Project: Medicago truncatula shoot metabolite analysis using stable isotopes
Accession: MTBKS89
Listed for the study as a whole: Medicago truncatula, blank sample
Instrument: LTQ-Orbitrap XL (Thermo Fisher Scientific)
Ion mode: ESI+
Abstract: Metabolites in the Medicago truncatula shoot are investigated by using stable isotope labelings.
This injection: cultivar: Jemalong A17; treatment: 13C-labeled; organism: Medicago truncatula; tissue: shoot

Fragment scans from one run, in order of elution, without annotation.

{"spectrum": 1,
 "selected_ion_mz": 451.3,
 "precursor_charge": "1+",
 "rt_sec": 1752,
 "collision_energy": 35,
 "ms2": [[433.5, 18], [393.3, 100], [378.2, 8], [363.4, 17], [360.1, 13], [320.1, 33], [319.1, 15], [258.1, 8], [216.0, 6], [176.8, 10]]}

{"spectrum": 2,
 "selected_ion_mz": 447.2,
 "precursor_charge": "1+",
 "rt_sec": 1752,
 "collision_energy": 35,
 "ms2": [[431.1, 30], [430.4, 41], [391.2, 27], [375.9, 28], [375.0, 48], [358.1, 62], [357.0, 78], [256.1, 25], [255.1, 36], [176.9, 100]]}

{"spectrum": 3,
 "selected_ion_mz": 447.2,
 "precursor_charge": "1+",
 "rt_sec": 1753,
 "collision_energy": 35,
 "ms2": [[430.2, 100], [402.9, 10], [390.3, 21], [385.2, 23], [374.9, 22], [357.1, 24], [299.7, 10], [254.9, 15], [253.2, 13], [176.8, 16]]}

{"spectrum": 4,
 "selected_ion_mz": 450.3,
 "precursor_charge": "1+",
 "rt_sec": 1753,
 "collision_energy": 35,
 "ms2": [[432.5, 21], [431.8, 21], [392.2, 100], [376.9, 13], [362.3, 19], [359.2, 22], [319.0, 31], [318.1, 18], [257.1, 14], [176.7, 14]]}

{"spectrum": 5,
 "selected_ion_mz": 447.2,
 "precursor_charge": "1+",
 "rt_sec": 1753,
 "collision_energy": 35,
 "ms2": [[430.0, 26], [429.3, 57], [428.3, 18], [374.0, 48], [373.4, 21], [356.1, 100], [355.3, 25], [254.0, 43], [253.4, 21], [176.9, 66]]}

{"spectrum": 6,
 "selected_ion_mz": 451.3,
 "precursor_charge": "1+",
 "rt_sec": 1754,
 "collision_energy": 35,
 "ms2": [[433.5, 26], [393.2, 100], [378.0, 9], [377.2, 5], [363.3, 23], [360.1, 13], [320.1, 25], [319.2, 19], [258.1, 6], [176.9, 7]]}

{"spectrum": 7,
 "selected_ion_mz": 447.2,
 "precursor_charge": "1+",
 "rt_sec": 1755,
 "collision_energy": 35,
 "ms2": [[430.7, 78], [391.2, 33], [375.9, 44], [374.9, 57], [358.1, 63], [357.2, 83], [256.1, 26], [255.1, 36], [176.9, 100], [176.3, 28]]}

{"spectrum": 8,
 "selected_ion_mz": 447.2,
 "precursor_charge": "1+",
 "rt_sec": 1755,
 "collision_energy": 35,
 "ms2": [[439.6, 30], [430.3, 98], [390.2, 85], [388.2, 38], [385.3, 41], [384.5, 48], [374.8, 76], [359.8, 47], [357.1, 100], [177.0, 51]]}

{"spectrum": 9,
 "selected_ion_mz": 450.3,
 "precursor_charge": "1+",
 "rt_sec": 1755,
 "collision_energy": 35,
 "ms2": [[432.6, 57], [432.0, 14], [392.2, 100], [377.1, 34], [362.3, 16], [359.2, 55], [319.0, 23], [318.3, 12], [257.2, 24], [176.9, 42]]}

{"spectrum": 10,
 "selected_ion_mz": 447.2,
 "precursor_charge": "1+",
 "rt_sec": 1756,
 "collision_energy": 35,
 "ms2": [[438.1, 34], [429.5, 100], [428.5, 23], [389.3, 22], [373.9, 61], [356.2, 97], [281.0, 18], [254.1, 56], [253.2, 19], [176.8, 84]]}

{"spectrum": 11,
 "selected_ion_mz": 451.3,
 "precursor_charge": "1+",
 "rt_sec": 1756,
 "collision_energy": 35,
 "ms2": [[433.4, 26], [406.4, 7], [393.3, 100], [377.9, 12], [363.2, 18], [360.3, 15], [359.6, 8], [320.1, 21], [319.3, 16], [176.9, 8]]}

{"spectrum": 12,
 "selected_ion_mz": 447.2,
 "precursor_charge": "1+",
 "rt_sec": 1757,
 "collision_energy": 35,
 "ms2": [[431.6, 50], [430.4, 75], [391.2, 30], [376.0, 43], [375.0, 57], [358.1, 67], [357.1, 66], [256.0, 25], [255.0, 34], [176.9, 100]]}

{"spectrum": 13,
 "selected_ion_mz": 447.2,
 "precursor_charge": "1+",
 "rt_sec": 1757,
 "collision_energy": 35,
 "ms2": [[430.4, 100], [403.3, 26], [390.3, 22], [385.2, 40], [375.0, 41], [367.3, 39], [357.1, 64], [316.9, 18], [255.1, 34], [176.7, 22]]}

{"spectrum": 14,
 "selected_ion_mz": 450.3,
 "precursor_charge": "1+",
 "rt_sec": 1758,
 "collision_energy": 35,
 "ms2": [[432.6, 50], [431.7, 28], [405.2, 15], [392.3, 100], [376.8, 30], [359.2, 33], [358.6, 18], [319.1, 35], [257.1, 20], [176.9, 39]]}

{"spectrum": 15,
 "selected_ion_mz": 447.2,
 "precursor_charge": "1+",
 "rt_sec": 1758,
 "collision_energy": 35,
 "ms2": [[437.8, 51], [429.2, 100], [402.3, 22], [384.3, 22], [373.9, 64], [356.2, 73], [355.4, 20], [309.6, 20], [254.0, 41], [176.9, 51]]}

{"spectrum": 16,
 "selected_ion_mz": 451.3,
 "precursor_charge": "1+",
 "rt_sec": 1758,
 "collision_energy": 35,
 "ms2": [[433.3, 53], [406.3, 12], [405.3, 11], [393.2, 100], [377.8, 13], [363.2, 18], [360.1, 14], [320.2, 34], [319.1, 17], [176.7, 13]]}

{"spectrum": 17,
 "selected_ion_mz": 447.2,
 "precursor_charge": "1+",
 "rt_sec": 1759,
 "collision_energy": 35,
 "ms2": [[431.2, 87], [430.3, 54], [391.3, 36], [375.9, 55], [375.0, 63], [358.1, 83], [357.1, 81], [256.1, 39], [255.1, 44], [177.0, 100]]}

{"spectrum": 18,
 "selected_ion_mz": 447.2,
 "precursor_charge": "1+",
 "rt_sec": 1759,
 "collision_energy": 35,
 "ms2": [[438.9, 26], [430.4, 100], [403.1, 49], [385.2, 68], [375.1, 30], [367.3, 44], [357.0, 74], [317.0, 25], [255.1, 34], [176.9, 26]]}

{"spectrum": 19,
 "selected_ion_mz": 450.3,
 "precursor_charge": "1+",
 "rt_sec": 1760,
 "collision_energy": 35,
 "ms2": [[432.6, 50], [431.9, 76], [392.2, 100], [387.1, 50], [376.8, 29], [362.2, 27], [359.2, 63], [351.4, 43], [333.3, 29], [257.2, 34]]}

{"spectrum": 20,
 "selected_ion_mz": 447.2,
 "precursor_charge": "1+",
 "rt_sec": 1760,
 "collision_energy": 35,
 "ms2": [[438.4, 37], [437.7, 42], [429.2, 100], [384.3, 27], [374.2, 30], [356.1, 51], [287.5, 23], [280.8, 24], [176.8, 43], [157.1, 29]]}

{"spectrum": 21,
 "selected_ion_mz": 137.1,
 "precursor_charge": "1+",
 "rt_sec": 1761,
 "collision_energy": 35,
 "ms2": [[120.0, 6], [118.9, 5], [109.1, 3], [95.0, 6], [91.0, 4], [90.0, 100], [81.0, 3]]}

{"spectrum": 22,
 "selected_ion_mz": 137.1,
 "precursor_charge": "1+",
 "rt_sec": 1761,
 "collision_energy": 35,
 "ms2": [[120.0, 9], [119.0, 10], [118.1, 3], [115.3, 2], [109.1, 3], [95.0, 7], [91.0, 8], [90.0, 100], [89.0, 31], [81.1, 6]]}

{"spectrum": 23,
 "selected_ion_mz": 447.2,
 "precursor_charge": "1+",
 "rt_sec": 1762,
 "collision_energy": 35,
 "ms2": [[431.4, 100], [430.6, 35], [404.3, 35], [396.2, 30], [391.3, 34], [386.2, 34], [358.2, 38], [357.5, 30], [313.4, 43], [256.0, 44]]}

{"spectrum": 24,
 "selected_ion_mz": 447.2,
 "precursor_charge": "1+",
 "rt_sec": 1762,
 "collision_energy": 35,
 "ms2": [[439.0, 64], [430.4, 96], [403.4, 42], [395.3, 45], [385.1, 100], [375.0, 33], [367.1, 71], [357.2, 39], [255.1, 27], [157.2, 42]]}

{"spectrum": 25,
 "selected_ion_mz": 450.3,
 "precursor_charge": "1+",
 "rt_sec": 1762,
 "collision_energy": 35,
 "ms2": [[432.2, 100], [405.5, 24], [404.9, 23], [392.4, 40], [387.0, 50], [369.2, 52], [362.2, 22], [359.1, 59], [333.3, 23], [319.0, 25]]}

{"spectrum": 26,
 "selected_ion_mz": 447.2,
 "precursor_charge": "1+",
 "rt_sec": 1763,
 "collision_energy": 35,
 "ms2": [[438.1, 44], [429.3, 100], [402.3, 26], [401.2, 23], [394.3, 22], [384.1, 48], [374.2, 27], [356.1, 64], [253.6, 33], [157.3, 42]]}

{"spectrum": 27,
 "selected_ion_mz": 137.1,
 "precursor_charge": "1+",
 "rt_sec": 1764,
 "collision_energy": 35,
 "ms2": [[120.1, 9], [119.1, 10], [118.1, 3], [117.2, 3], [115.4, 3], [95.0, 7], [91.1, 8], [90.0, 100], [89.0, 33], [81.0, 6]]}

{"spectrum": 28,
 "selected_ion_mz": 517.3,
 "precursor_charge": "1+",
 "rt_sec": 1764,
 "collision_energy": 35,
 "ms2": [[499.9, 6], [499.1, 100], [494.1, 6], [481.2, 8], [473.3, 8], [472.2, 10], [471.3, 12], [463.7, 7], [453.3, 16], [435.4, 7]]}

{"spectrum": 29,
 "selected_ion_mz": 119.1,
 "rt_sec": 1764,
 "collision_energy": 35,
 "ms2": [[118.9, 3], [109.9, 4], [107.2, 3], [102.0, 100], [100.9, 7], [98.3, 5], [91.1, 3], [90.0, 21], [74.9, 18], [72.0, 7]]}

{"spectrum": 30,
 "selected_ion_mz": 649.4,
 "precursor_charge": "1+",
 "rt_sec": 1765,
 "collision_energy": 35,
 "ms2": [[632.8, 18], [631.4, 100], [624.7, 13], [620.7, 18], [617.2, 74], [616.0, 21], [605.5, 33], [604.4, 89], [603.7, 18], [567.1, 22]]}

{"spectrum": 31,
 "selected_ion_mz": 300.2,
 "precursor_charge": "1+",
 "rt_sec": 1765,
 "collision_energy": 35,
 "ms2": [[285.3, 3], [283.2, 5], [282.1, 41], [258.3, 3], [255.2, 6], [237.2, 100], [236.6, 15], [205.3, 2]]}

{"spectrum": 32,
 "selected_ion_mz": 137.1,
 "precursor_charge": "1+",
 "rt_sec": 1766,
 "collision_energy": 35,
 "ms2": [[120.0, 8], [119.0, 8], [117.9, 3], [115.7, 2], [109.0, 4], [95.0, 6], [91.1, 8], [90.0, 100], [89.0, 29], [81.0, 5]]}

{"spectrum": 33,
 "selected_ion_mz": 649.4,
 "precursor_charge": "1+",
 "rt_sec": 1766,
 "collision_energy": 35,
 "ms2": [[631.2, 45], [617.2, 63], [616.2, 29], [605.5, 36], [604.4, 100], [599.3, 14], [581.1, 11], [566.2, 11], [560.6, 11], [510.3, 11]]}

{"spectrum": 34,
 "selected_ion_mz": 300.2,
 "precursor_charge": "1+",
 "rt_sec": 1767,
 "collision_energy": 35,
 "ms2": [[291.2, 3], [283.2, 4], [282.1, 35], [255.2, 6], [237.1, 100]]}

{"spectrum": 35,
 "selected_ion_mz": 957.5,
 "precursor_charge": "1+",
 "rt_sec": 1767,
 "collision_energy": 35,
 "ms2": [[939.5, 53], [937.2, 65], [925.3, 98], [912.5, 100], [911.4, 72], [894.4, 43], [826.6, 43], [811.0, 95], [790.6, 70], [746.7, 47]]}

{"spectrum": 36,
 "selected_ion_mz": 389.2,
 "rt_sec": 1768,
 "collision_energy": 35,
 "ms2": [[373.2, 6], [372.1, 89], [371.0, 100], [353.9, 6], [353.0, 7], [265.2, 8], [264.0, 4], [248.0, 8], [247.1, 18], [246.1, 11]]}

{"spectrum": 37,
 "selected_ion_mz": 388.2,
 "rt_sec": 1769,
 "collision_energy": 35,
 "ms2": [[372.1, 4], [371.1, 100], [370.2, 32], [352.9, 8], [343.2, 4], [325.1, 4], [265.2, 4], [264.1, 8], [247.1, 13], [246.1, 19]]}

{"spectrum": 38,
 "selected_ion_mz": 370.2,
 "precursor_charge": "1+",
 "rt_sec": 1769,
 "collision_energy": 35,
 "ms2": [[354.1, 22], [353.3, 9], [327.1, 7], [309.3, 16], [266.2, 13], [265.1, 37], [259.2, 8], [248.1, 43], [247.1, 100], [246.0, 6]]}

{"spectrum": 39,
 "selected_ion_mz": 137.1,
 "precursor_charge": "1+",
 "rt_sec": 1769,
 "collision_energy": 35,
 "ms2": [[120.0, 6], [118.9, 4], [109.0, 2], [95.0, 6], [91.0, 4], [90.0, 100], [81.0, 3]]}

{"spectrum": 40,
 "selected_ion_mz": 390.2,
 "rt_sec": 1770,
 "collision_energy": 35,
 "ms2": [[373.1, 100], [372.3, 29], [371.4, 4], [355.3, 5], [354.6, 6], [345.3, 7], [327.2, 12], [283.3, 4], [266.0, 9], [248.2, 21]]}

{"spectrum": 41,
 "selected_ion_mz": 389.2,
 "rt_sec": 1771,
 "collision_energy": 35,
 "ms2": [[372.1, 72], [371.2, 100], [370.5, 12], [354.0, 6], [353.0, 7], [325.1, 5], [265.1, 8], [248.1, 7], [247.1, 19], [246.1, 10]]}

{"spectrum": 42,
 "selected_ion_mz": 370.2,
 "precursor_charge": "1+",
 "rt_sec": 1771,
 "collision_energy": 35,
 "ms2": [[354.1, 21], [353.3, 11], [309.2, 23], [266.2, 11], [265.1, 28], [259.0, 9], [249.2, 5], [248.1, 41], [247.1, 100], [147.0, 5]]}

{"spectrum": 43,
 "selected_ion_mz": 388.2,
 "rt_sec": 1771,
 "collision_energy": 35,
 "ms2": [[371.9, 5], [371.1, 100], [370.5, 50], [369.5, 7], [352.9, 9], [325.2, 9], [265.1, 6], [264.0, 11], [247.2, 11], [246.1, 23]]}

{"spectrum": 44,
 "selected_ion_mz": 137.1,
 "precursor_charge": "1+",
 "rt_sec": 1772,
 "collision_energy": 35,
 "ms2": [[120.1, 6], [119.0, 3], [109.1, 2], [95.0, 6], [91.0, 4], [90.0, 100], [81.1, 4]]}

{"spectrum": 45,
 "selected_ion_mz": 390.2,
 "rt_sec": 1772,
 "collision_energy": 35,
 "ms2": [[374.0, 4], [373.0, 100], [372.2, 24], [371.4, 5], [355.1, 6], [345.3, 7], [327.2, 15], [266.1, 11], [249.2, 5], [248.1, 23]]}

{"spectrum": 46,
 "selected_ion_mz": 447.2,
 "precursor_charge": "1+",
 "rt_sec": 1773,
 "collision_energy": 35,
 "ms2": [[431.8, 55], [430.7, 100], [417.2, 46], [416.2, 89], [415.3, 75], [391.2, 38], [390.2, 26], [376.0, 45], [374.9, 76], [177.0, 65]]}

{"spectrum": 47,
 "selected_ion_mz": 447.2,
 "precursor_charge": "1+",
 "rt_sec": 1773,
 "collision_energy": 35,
 "ms2": [[431.0, 7], [430.2, 31], [416.3, 28], [415.2, 100], [395.2, 5], [390.4, 13], [385.2, 10], [375.0, 6], [367.2, 14], [213.2, 6]]}

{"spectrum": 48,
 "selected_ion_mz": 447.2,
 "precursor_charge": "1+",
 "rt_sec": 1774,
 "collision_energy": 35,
 "ms2": [[430.0, 10], [429.2, 21], [416.3, 4], [415.4, 49], [414.3, 100], [402.2, 5], [396.2, 6], [384.3, 6], [373.8, 16], [177.1, 6]]}

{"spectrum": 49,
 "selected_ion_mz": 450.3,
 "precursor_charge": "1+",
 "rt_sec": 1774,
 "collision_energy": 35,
 "ms2": [[432.4, 26], [418.3, 11], [417.2, 100], [405.2, 11], [392.3, 33], [387.0, 7], [369.2, 8], [362.3, 7], [351.4, 7], [319.0, 7]]}

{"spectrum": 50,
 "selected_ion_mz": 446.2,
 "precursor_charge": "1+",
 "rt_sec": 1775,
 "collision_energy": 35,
 "ms2": [[430.5, 36], [429.6, 41], [416.3, 85], [415.3, 100], [414.3, 53], [413.2, 20], [374.8, 22], [373.9, 29], [176.9, 36], [171.3, 15]]}

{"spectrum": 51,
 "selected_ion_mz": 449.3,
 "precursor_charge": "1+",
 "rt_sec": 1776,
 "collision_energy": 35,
 "ms2": [[431.4, 14], [430.7, 5], [417.2, 25], [416.2, 100], [404.2, 3], [396.1, 4], [391.3, 13], [375.9, 5], [361.2, 4], [317.4, 4]]}

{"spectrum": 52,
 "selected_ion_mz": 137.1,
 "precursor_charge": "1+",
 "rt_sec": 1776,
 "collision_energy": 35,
 "ms2": [[120.0, 7], [119.0, 3], [109.1, 2], [95.1, 5], [91.1, 3], [90.0, 100], [81.1, 3]]}

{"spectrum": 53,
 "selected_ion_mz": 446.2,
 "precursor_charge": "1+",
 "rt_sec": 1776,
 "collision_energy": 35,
 "ms2": [[429.4, 11], [415.3, 33], [414.2, 100], [411.2, 4], [402.3, 4], [401.2, 3], [396.3, 3], [394.0, 4], [383.9, 4], [373.9, 5]]}

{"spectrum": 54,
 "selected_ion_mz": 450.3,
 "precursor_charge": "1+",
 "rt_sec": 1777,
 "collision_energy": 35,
 "ms2": [[432.4, 15], [431.8, 7], [418.4, 15], [417.3, 100], [392.3, 17], [387.1, 8], [369.4, 4], [368.7, 4], [351.3, 6], [214.1, 4]]}

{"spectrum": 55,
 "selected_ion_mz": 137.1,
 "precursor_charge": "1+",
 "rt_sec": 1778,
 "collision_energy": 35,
 "ms2": [[120.0, 9], [119.0, 10], [118.0, 3], [116.1, 2], [109.0, 4], [95.1, 7], [91.1, 8], [90.0, 100], [89.0, 28], [81.1, 5]]}

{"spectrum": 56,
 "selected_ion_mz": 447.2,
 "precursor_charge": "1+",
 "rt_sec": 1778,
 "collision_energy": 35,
 "ms2": [[431.2, 18], [417.3, 20], [416.2, 100], [413.8, 3], [398.4, 4], [396.0, 7], [391.2, 6], [361.3, 4], [357.9, 4], [313.4, 6]]}

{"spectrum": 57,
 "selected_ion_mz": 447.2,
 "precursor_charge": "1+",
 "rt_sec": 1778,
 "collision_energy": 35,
 "ms2": [[430.3, 16], [416.4, 21], [415.3, 100], [403.0, 6], [394.9, 5], [385.2, 9], [375.2, 3], [367.2, 7], [357.2, 4], [255.2, 3]]}

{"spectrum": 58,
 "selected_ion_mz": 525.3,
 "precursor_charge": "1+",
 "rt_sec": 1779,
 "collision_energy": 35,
 "ms2": [[509.4, 2], [483.4, 16], [482.4, 100], [481.4, 43], [439.5, 3], [438.4, 4]]}

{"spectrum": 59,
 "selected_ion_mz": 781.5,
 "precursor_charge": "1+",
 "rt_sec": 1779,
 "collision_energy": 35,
 "ms2": [[765.5, 100], [751.3, 30], [739.5, 81], [738.4, 89], [687.8, 46], [521.5, 31], [494.4, 33], [446.2, 34], [444.6, 65], [427.5, 38]]}

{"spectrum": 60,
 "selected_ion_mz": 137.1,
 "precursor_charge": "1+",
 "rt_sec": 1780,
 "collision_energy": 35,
 "ms2": [[120.0, 10], [119.0, 11], [117.9, 3], [115.8, 2], [109.0, 3], [95.0, 7], [91.1, 8], [90.0, 100], [89.0, 30], [81.0, 5]]}
